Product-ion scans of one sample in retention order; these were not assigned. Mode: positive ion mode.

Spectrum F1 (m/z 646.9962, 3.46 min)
strong (>30%): 120.085 226.121 266.126 278.152 331.162 363.179 419.721 428.215
medium (5-30%): 195.116 230.118 323.174 429.218 617.332 628.297

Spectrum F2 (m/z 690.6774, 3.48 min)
strong (>30%): 120.086 331.164 428.215
medium (5-30%): 226.122 229.158 269.110 323.175 363.179 380.175 397.166 429.220 485.241 673.342 682.856

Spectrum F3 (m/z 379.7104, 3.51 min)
strong (>30%): 70.071 143.122 199.112 217.136 227.106 245.131
medium (5-30%): 72.087 118.091 120.086 171.116 183.116 229.121 268.170 344.186

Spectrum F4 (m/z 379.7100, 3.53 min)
strong (>30%): 70.071 72.087 143.122 199.111 217.137 245.131
medium (5-30%): 102.060 118.091 120.085 171.116 183.116 227.105 229.122 268.168

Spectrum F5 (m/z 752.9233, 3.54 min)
strong (>30%): 215.142 340.163 344.183 453.247
medium (5-30%): 217.138 226.122 227.106 316.189 425.252 537.302 588.303 638.349 653.361 654.362

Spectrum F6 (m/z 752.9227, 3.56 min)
strong (>30%): 215.142 340.164 453.247
medium (5-30%): 216.144 226.122 229.158 316.188 344.184 425.252 635.352 636.339 638.353 653.363 654.364

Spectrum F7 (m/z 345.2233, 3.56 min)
strong (>30%): 110.076 178.137 223.159 251.154
medium (5-30%): 70.071 86.101 116.075 138.070 166.065 183.154 224.162 229.159 234.127 252.158

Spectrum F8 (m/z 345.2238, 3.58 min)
strong (>30%): 110.076 178.138 223.159 251.153
medium (5-30%): 70.071 86.103 116.076 138.071 166.065 183.151 224.159 229.158 234.128 252.158

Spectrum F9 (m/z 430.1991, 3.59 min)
strong (>30%): 380.667 381.170 430.203
medium (5-30%): 70.071 72.085 84.048 120.085 215.142 287.164 310.163 310.664 316.146 330.145 423.184

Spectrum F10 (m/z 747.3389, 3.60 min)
strong (>30%): 213.128 244.167 357.111 747.336
medium (5-30%): 70.072 147.118 215.142 226.159 229.159 244.130 245.171 263.145 329.118 634.361

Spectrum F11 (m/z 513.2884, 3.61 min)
strong (>30%): 171.153 245.118 342.183 455.267
medium (5-30%): 70.071 120.085 126.059 195.116 217.137 246.122 358.214 427.272 456.271 472.292

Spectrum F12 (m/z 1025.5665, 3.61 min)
strong (>30%): 583.325 781.460 827.430 828.433 1025.567
medium (5-30%): 245.117 342.183 373.174 455.266 584.328 653.402 782.464 829.435
weak (<5%): 783.467

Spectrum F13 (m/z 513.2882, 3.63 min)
strong (>30%): 171.153 245.118 342.184 455.267
medium (5-30%): 70.071 72.087 120.085 195.117 217.137 246.121 358.214 427.272 456.271 472.293

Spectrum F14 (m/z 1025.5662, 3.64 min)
strong (>30%): 583.325 781.462 827.430 828.433 1025.567
medium (5-30%): 245.117 342.182 373.174 455.267 584.328 653.402 782.465 783.467 829.436

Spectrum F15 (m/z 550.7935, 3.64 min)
strong (>30%): 136.080 230.117 337.225
medium (5-30%): 70.072 155.085 183.153 213.090 217.137 231.118 235.147 245.131 252.137 263.142 365.220

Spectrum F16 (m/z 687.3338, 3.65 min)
strong (>30%): 229.157
medium (5-30%): 70.072 167.085 183.153 189.090 212.106 217.084 230.160 288.122 428.217 440.252 534.221 535.220 685.365

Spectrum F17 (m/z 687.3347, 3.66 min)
strong (>30%): 229.158
medium (5-30%): 70.072 120.085 212.107 215.144 217.084 230.161 309.145 331.163 360.192 428.215 440.250 534.221 685.364

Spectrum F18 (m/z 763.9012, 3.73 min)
strong (>30%): 244.133
medium (5-30%): 70.071 147.080 183.153 227.110 230.117 245.134 263.147 326.210 337.228 360.193 365.222 609.346 656.320

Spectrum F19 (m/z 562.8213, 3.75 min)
strong (>30%): 171.153 199.111 199.147 217.137 227.106 229.121 245.130 342.183 344.184 427.272 455.266 472.293
medium (5-30%): 120.085 555.330

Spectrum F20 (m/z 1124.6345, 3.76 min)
strong (>30%): 583.324 781.461 926.498 927.502 1124.635
medium (5-30%): 342.183 344.184 455.267 472.241 584.327 653.402 782.463 783.469 928.504

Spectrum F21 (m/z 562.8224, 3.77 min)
strong (>30%): 70.071 120.085 171.153 199.111 199.148 217.137 227.106 229.122 245.130 342.183 344.184 427.271 455.267 472.292

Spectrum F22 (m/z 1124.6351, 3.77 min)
strong (>30%): 583.325 781.461 926.498 927.502 1124.635
medium (5-30%): 342.183 344.184 455.267 472.242 584.327 653.402 782.464 783.467 928.504

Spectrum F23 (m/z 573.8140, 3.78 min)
strong (>30%): 70.071 171.153 426.219 474.746 475.246
medium (5-30%): 72.087 120.084 172.156 199.148 217.139 229.161 425.210 426.723 475.747

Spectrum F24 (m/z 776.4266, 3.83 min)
strong (>30%): 245.115
medium (5-30%): 70.072 197.132 230.118 246.123 296.198 331.165 342.187 464.217 583.325 584.324 626.348 725.422 726.424

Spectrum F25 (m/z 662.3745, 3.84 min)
strong (>30%): 245.116
medium (5-30%): 70.072 86.103 199.110 246.122 297.191 298.179 342.184 397.248 455.267 496.311 583.321 584.329 622.024

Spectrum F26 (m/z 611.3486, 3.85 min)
strong (>30%): 197.132 245.116
medium (5-30%): 70.071 86.102 120.085 169.137 246.121 296.199 342.184 395.268 427.274 455.268 492.317 583.325

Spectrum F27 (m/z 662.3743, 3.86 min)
strong (>30%): 245.117
medium (5-30%): 70.072 120.086 217.140 242.154 244.134 246.118 298.181 342.184 369.250 397.245 455.270 496.318 583.323

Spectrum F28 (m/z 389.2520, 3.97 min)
strong (>30%): 188.148 389.253
medium (5-30%): 120.086 132.084 184.078 229.100 231.154 245.166 277.155 387.236

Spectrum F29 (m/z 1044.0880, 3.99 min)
strong (>30%): 245.116 827.431
medium (5-30%): 246.116 342.179 373.174 455.270 583.323 584.326 828.435 829.453 865.472 926.503 1032.608 1033.614

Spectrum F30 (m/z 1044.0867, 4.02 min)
strong (>30%): 245.116 583.324 827.431
medium (5-30%): 246.121 342.186 355.165 455.266 472.293 584.326 638.353 682.393 828.435
weak (<5%): 308.201 1032.616

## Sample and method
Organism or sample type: Staphylococcus aureus
Instrument: maXis
Study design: Untargeted metabolomics of Staphylococcus aureus grown in cation-adjusted Mueller-Hinton broth (CA-MHB) as part of an antimicrobial resistance metabolomics project.
Preparation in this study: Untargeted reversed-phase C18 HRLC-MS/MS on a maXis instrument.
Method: RP-C18 untargeted HRLC-MS/MS, maXis
Medium: CA-MHB
Dataset: UCSD U01 iARM Set01 COM01 CA-MHB Metabolomics Untargeted RP-C18
